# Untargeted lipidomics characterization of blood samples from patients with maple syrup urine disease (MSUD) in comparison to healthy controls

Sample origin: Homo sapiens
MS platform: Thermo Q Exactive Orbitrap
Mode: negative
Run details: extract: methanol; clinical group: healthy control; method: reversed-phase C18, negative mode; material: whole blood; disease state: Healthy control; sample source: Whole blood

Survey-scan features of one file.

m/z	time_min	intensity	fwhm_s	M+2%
283.119	4.37	1.6e4	7	-
255.247	4.38	3.4e4	23	-
131.034	4.38	1.7e4	4	-
557.334	4.39	2.5e4	7	-
409.146	4.39	2.5e4	48	-
297.171	4.39	2.1e4	34	-
167.070	4.39	2.0e4	27	-
651.521	4.39	1.8e4	8	-
649.010	4.40	3.8e4	28	-
367.232	4.40	2.5e4	44	-
215.165	4.40	2.2e4	24	-
197.081	4.40	2.1e4	30	-
239.159	4.40	1.8e4	11	-
324.172	4.40	1.7e4	4	-
283.029	4.40	1.7e4	4	-
237.082	4.40	1.4e4	3	-
311.154	4.41	3.0e4	25	-
233.103	4.41	1.8e4	7	-
1305.953	4.42	2.2e4	4	-
224.028	4.42	1.8e4	6	-
231.124	4.43	1.9e4	5	-
271.155	4.43	1.8e4	4	-
339.233	4.43	1.7e4	6	-
571.349	4.43	1.7e4	14	-
341.146	4.43	1.7e4	3	-
706.636	4.43	1.7e4	5	-
515.390	4.43	1.7e4	4	-
681.398	4.43	1.6e4	5	-
429.286	4.44	2.1e4	27	-
792.577	4.44	2.1e4	9	-
223.082	4.44	1.9e4	14	-
225.025	4.44	1.8e4	5	-
659.343	4.45	2.3e4	27	-
261.062	4.45	1.7e4	12	-
285.098	4.45	1.5e4	6	-
287.187	4.45	1.4e4	3	-
423.162	4.46	2.2e4	22	-
742.540	4.46	1.8e4	16	-
788.546	4.46	1.5e4	4	-
435.203	4.46	1.9e4	7	-
132.867	4.47	2.2e4	31	-
269.140	4.47	1.9e4	8	-
158.126	4.47	1.7e4	8	-
299.223	4.47	1.6e4	3	-
485.349	4.47	1.6e4	8	-
850.665	4.47	1.5e4	6	-
255.215	4.47	1.5e4	7	-
275.114	4.48	1.8e4	12	-
613.396	4.48	1.7e4	7	-
412.121	4.49	3.0e4	44	-
633.036	4.49	2.2e4	22	-
261.134	4.49	2.2e4	30	-
459.226	4.49	2.0e4	15	-
283.155	4.49	1.6e4	4	-
168.988	4.50	8.5e4	80	-
403.001	4.50	8.4e4	32	-
485.004	4.50	7.8e4	28	-
469.030	4.50	7.5e4	36	-
567.006	4.50	5.8e4	29	-
418.974	4.50	3.2e4	31	-
233.103	4.50	2.2e4	3	-
288.995	4.50	2.1e4	27	-
253.145	4.50	1.9e4	26	-
746.987	4.50	1.9e4	5	-
389.182	4.50	1.9e4	24	-
299.114	4.50	1.9e4	19	-
428.874	4.50	1.8e4	6	-
259.155	4.50	1.8e4	13	-
231.124	4.50	1.7e4	18	-
358.063	4.50	1.6e4	4	-
454.399	4.50	1.6e4	4	-
189.076	4.50	1.5e4	6	-
255.251	4.50	1.3e4	5	-
229.072	4.51	2.0e4	34	-
422.207	4.51	1.7e4	4	-
283.029	4.51	1.5e4	8	-
243.196	4.51	1.4e4	3	-
275.150	4.52	2.0e4	21	-
1405.949	4.52	1.9e4	5	-
415.322	4.52	1.6e4	9	-
669.459	4.52	1.5e4	8	-
200.092	4.53	2.0e4	19	-
700.482	4.54	3.1e4	44	-
695.414	4.54	2.4e4	16	-
443.302	4.54	2.2e4	33	-
303.145	4.54	1.9e4	19	-
397.149	4.54	1.8e4	15	-
270.168	4.54	1.6e4	15	-
255.160	4.54	1.5e4	6	-
627.521	4.54	1.4e4	3	-
225.025	4.55	1.6e4	22	-
329.125	4.55	1.3e4	7	-
731.013	4.55	2.1e4	13	-
357.156	4.55	1.9e4	7	-
606.449	4.55	1.8e4	7	-
239.202	4.55	1.7e4	8	-
285.171	4.55	1.7e4	7	-
339.233	4.55	1.6e4	4	-
343.176	4.55	1.4e4	3	-
614.564	4.56	2.1e4	11	-
515.390	4.56	1.8e4	5	-
198.113	4.56	1.5e4	3	-
209.118	4.56	1.4e4	4	-
408.191	4.57	2.9e4	31	-
599.381	4.57	1.6e4	6	-
385.102	4.58	2.5e4	13	-
645.327	4.58	2.3e4	12	-
370.305	4.58	1.9e4	7	-
495.442	4.58	1.6e4	11	-
243.899	4.59	1.6e5	44	-
283.192	4.59	1.8e4	6	-
217.071	4.59	1.6e4	2	-
359.057	4.59	3.7e4	40	-
247.119	4.59	2.4e4	20	-
283.228	4.59	1.8e4	7	-
435.203	4.59	1.7e4	7	-
393.172	4.60	1.1e5	49	-
369.128	4.60	1.0e5	47	-
383.144	4.60	9.9e4	47	36
382.131	4.60	4.4e4	28	-
673.358	4.60	2.6e4	30	-
399.155	4.60	2.5e4	39	-
202.029	4.60	2.2e4	6	-
557.334	4.60	2.0e4	12	-
214.189	4.60	1.9e4	6	-
653.537	4.60	1.8e4	8	-
397.245	4.60	1.6e4	9	-
397.160	4.60	6.1e4	46	-
271.192	4.60	1.9e4	14	-
381.246	4.60	1.6e4	3	-
691.520	4.60	1.6e4	9	-
195.150	4.60	1.6e4	18	-
239.159	4.61	1.9e4	6	-
481.302	4.61	1.8e4	9	-
422.206	4.61	1.8e4	2	-
387.203	4.61	1.8e4	11	-
468.289	4.61	1.6e4	4	-
485.349	4.61	1.5e4	4	-
653.500	4.61	1.3e4	5	-
143.867	4.62	1.9e4	6	-
613.396	4.62	1.7e4	5	-
329.197	4.62	1.6e4	3	-
379.156	4.62	4.1e4	51	-
394.175	4.62	2.3e4	33	-
411.094	4.62	1.8e4	5	-
623.345	4.62	1.8e4	4	-
384.079	4.63	2.3e4	32	-
283.281	4.63	2.2e4	14	-
312.299	4.63	2.1e4	15	-
275.114	4.63	2.1e4	13	-
193.853	4.63	1.9e4	8	-
315.254	4.63	1.8e4	17	-
704.569	4.63	1.6e4	5	-
299.099	4.63	1.6e4	2	-
339.217	4.63	1.6e4	7	-
440.152	4.63	1.4e4	4	-
299.223	4.63	1.3e4	4	-
396.146	4.64	1.3e5	46	-
311.154	4.64	2.7e4	4	-
310.178	4.64	2.1e4	6	-
303.109	4.64	1.7e4	20	-
410.162	4.66	1.3e5	46	-
407.187	4.66	1.2e5	50	-
424.178	4.66	8.4e4	46	-
421.203	4.66	6.8e4	48	-
245.895	4.66	6.8e4	38	-
283.119	4.66	2.0e4	18	-
233.103	4.66	1.8e4	15	-
363.252	4.66	1.7e4	9	-
287.187	4.66	1.7e4	11	-
341.146	4.66	1.7e4	6	-
846.680	4.66	1.6e4	4	-
343.140	4.66	1.6e4	14	-
139.075	4.66	1.5e4	12	-
355.112	4.67	3.9e4	45	-
582.981	4.67	3.8e4	51	-
371.124	4.67	3.7e4	46	-
664.984	4.67	2.7e4	29	-
313.192	4.67	2.2e4	18	-
399.117	4.67	2.0e4	4	-
430.871	4.67	1.5e4	7	-
282.171	4.67	1.5e4	4	-
225.149	4.67	1.4e4	6	-
195.102	4.67	1.4e4	13	-
357.060	4.68	1.2e5	50	-
338.240	4.68	2.7e4	32	-
168.033	4.68	1.7e4	5	-
166.834	4.69	1.7e4	5	-
321.083	4.69	2.3e5	40	-
381.104	4.69	4.7e4	32	-
377.086	4.69	3.7e4	7	-
347.135	4.69	2.2e4	10	-
286.969	4.69	2.2e4	9	-
184.926	4.69	1.3e4	2	-
261.062	4.70	1.9e4	7	-
195.933	4.70	1.5e4	2	-
341.109	4.71	8.6e4	6	-
219.977	4.71	4.0e4	5	-
194.955	4.71	3.2e4	4	-
237.950	4.71	2.3e4	24	-
191.983	4.71	1.8e4	6	-
186.886	4.71	1.4e4	3	-
213.926	4.71	1.3e4	2	-
146.965	4.72	1.6e5	6	-
210.931	4.72	8.4e4	6	-
192.958	4.72	8.2e4	4	-
176.980	4.72	6.8e4	5	-
212.927	4.72	3.8e4	9	-
204.000	4.72	2.7e4	6	-
202.987	4.72	2.7e4	5	-
401.131	4.72	2.7e4	5	-
157.035	4.72	2.6e4	4	-
271.941	4.72	2.4e4	4	-
247.014	4.72	2.1e4	3	-
258.985	4.72	1.9e4	2	-
475.175	4.72	1.8e4	2	-
214.924	4.72	1.7e4	2	-
190.985	4.72	1.5e4	3	-
171.014	4.72	1.5e4	3	-
243.953	4.72	1.4e4	4	-
236.992	4.73	1.1e5	4	13
238.969	4.73	6.6e4	6	-
341.174	4.73	3.6e4	5	-
178.978	4.73	3.5e4	4	-
220.996	4.73	3.4e4	5	-
317.976	4.73	3.0e4	4	-
187.009	4.73	2.8e4	5	-
174.001	4.73	2.7e4	3	-
240.969	4.73	2.6e4	9	-
359.015	4.73	2.5e4	2	-
146.982	4.73	2.3e4	4	-
376.988	4.73	2.3e4	3	-
343.038	4.73	2.2e4	2	-
318.995	4.73	2.1e4	2	-
225.994	4.73	1.2e4	2	-
316.979	4.73	1.1e5	3	-
299.007	4.73	1.1e5	4	-
365.032	4.73	6.3e4	3	-
318.975	4.73	4.5e4	3	-
211.058	4.73	3.2e4	5	-
463.013	4.73	2.7e4	3	-
447.035	4.73	2.4e4	2	-
419.240	4.73	2.0e4	3	-
299.099	4.73	1.7e4	6	-
392.965	4.73	1.6e4	2	-
399.980	4.73	1.5e4	2	-
204.965	4.73	1.5e4	3	-
275.055	4.73	1.3e4	2	-
356.965	4.73	1.3e4	2	-
283.029	4.74	1.6e5	4	14
398.982	4.74	7.2e4	3	-
143.990	4.74	7.0e4	4	-
381.010	4.74	5.1e4	3	-
362.982	4.74	3.2e4	3	-
480.986	4.74	2.8e4	2	-
400.977	4.74	2.6e4	2	-
127.000	4.74	2.5e4	4	-
403.086	4.74	2.4e4	4	-
198.975	4.74	2.1e4	3	-
400.998	4.74	2.1e4	2	-
320.972	4.74	1.9e4	2	-
489.191	4.74	1.4e4	3	-
371.138	4.74	1.3e4	2	-
366.166	4.74	1.3e4	2	-
444.986	4.74	1.3e4	2	-
209.004	4.74	1.2e4	2	-
223.020	4.75	2.6e5	4	-
305.024	4.75	2.2e5	4	-
387.027	4.75	1.8e5	5	-
171.027	4.75	6.5e4	4	-
156.980	4.75	5.6e4	10	-
305.060	4.75	4.8e4	3	-
325.017	4.75	4.1e4	2	-
172.957	4.75	3.2e4	3	-
280.979	4.75	3.2e4	3	-
160.973	4.75	3.1e4	8	-
161.010	4.75	2.4e4	2	-
215.005	4.75	2.3e4	2	-
407.020	4.75	2.1e4	2	-
154.946	4.75	2.1e4	4	-
427.019	4.75	2.1e4	2	-
291.008	4.75	1.7e4	2	-
378.956	4.75	1.7e4	3	-
238.994	4.75	1.6e4	4	-
299.044	4.75	1.6e4	4	-
144.027	4.75	1.5e4	4	-
447.271	4.75	1.4e4	3	-
373.011	4.75	1.3e4	2	-
160.979	4.75	1.2e4	4	-
369.983	4.75	1.0e4	2	-
200.945	4.75	9.4e4	2	-
282.948	4.75	5.7e4	3	-
137.026	4.75	5.1e4	4	-
345.016	4.75	4.8e4	2	-
263.013	4.75	3.6e4	3	-
348.001	4.75	3.6e4	5	-
238.892	4.75	3.5e4	4	-
306.077	4.75	2.5e4	3	-
260.874	4.75	2.3e4	2	-
176.983	4.75	2.2e4	2	-
321.034	4.75	2.1e4	2	-
298.923	4.75	2.0e4	2	-
364.952	4.75	1.8e4	2	-
243.014	4.75	1.4e4	2	-
329.289	4.76	2.3e5	6	-
178.962	4.76	2.6e4	2	-
219.087	4.76	2.3e4	23	-
347.004	4.76	2.2e4	8	-
450.297	4.76	1.2e4	3	-
311.118	4.76	1.1e4	2	-
229.181	4.76	8.7e3	3	-
282.171	4.76	7.9e3	6	-
159.975	4.77	1.2e5	9	-
161.099	4.77	6.9e4	5	-
145.050	4.77	6.8e4	13	-
159.978	4.77	3.7e4	7	-
174.933	4.77	2.6e4	5	-
175.060	4.77	1.8e4	8	-
142.943	4.77	1.4e4	3	-
241.056	4.77	1.0e4	10	-
203.092	4.77	5.4e4	7	-
165.018	4.77	5.0e4	6	-
161.081	4.77	2.1e4	6	-
247.083	4.77	1.7e4	7	-
245.067	4.77	1.3e4	6	-
371.245	4.77	1.2e4	4	-
303.145	4.77	1.1e4	4	-
163.076	4.77	9.3e3	10	-
722.513	4.77	9.3e3	5	-
191.055	4.77	9.0e3	10	-
283.280	4.77	8.4e3	2	-
166.050	4.77	7.3e3	3	-
131.034	4.78	2.9e4	12	-
217.071	4.78	2.4e4	5	-
203.056	4.78	2.1e4	8	-
139.022	4.78	1.9e4	4	-
1366.347	4.78	1.8e4	2	-
1366.144	4.78	1.4e4	2	-
205.071	4.78	1.4e4	4	-
248.080	4.78	1.1e4	6	-
255.160	4.78	1.0e4	5	-
255.251	4.78	8.8e3	11	-
196.901	4.79	2.7e4	5	-
1365.942	4.79	2.3e4	3	-
1138.287	4.79	2.0e4	3	-
457.247	4.79	1.5e4	5	-
380.258	4.79	1.1e4	7	-
461.117	4.79	1.1e4	12	-
653.537	4.79	9.4e3	6	-
482.255	4.80	6.2e4	4	-
198.897	4.80	3.5e4	4	-
276.875	4.80	3.1e4	3	-
471.262	4.80	2.2e4	6	-
470.255	4.80	1.9e4	3	-
717.528	4.80	1.6e4	6	-
200.892	4.80	1.3e4	4	-
189.040	4.80	1.3e4	7	-
744.141	4.80	1.2e4	12	-
472.270	4.80	1.0e4	4	-
162.019	4.80	8.0e3	8	-
745.559	4.80	8.0e3	4	-
714.509	4.80	6.8e3	3	-
522.238	4.80	4.0e4	3	-
329.021	4.80	1.9e4	9	-
1397.887	4.80	1.7e4	7	-
742.540	4.80	1.5e4	6	-
835.533	4.80	1.3e4	7	-
426.998	4.80	6.7e3	4	-
885.551	4.81	1.9e4	4	-
813.978	4.81	1.7e4	4	-
410.988	4.81	1.6e4	9	-
411.024	4.81	1.4e4	6	-
766.540	4.81	1.4e4	6	-
344.959	4.81	1.2e4	12	-
1395.872	4.81	1.2e4	5	-
699.497	4.81	1.1e4	5	-
671.466	4.81	1.1e4	6	-
282.985	4.81	1.0e4	4	-
701.512	4.81	9.8e3	7	-
632.173	4.81	9.5e3	4	-
144.074	4.81	7.1e3	13	-
788.546	4.82	8.6e4	6	17
838.561	4.82	2.6e4	6	-
673.482	4.82	2.4e4	7	-
836.545	4.82	2.1e4	6	-
239.165	4.82	8.2e3	6	-
810.530	4.83	1.4e5	7	23
786.530	4.83	2.3e4	6	-
834.530	4.83	2.3e4	5	-
762.532	4.83	2.1e4	5	-
808.514	4.84	9.0e3	5	-
842.519	4.84	7.4e3	7	-
201.928	4.84	7.2e3	13	-
220.083	4.84	6.6e3	7	-
319.228	4.84	6.3e3	8	-
255.247	4.84	2.4e4	7	-
813.547	4.84	1.3e4	5	-
368.920	4.84	1.2e4	4	-
247.054	4.84	1.1e4	8	-
270.979	4.84	1.1e4	10	-
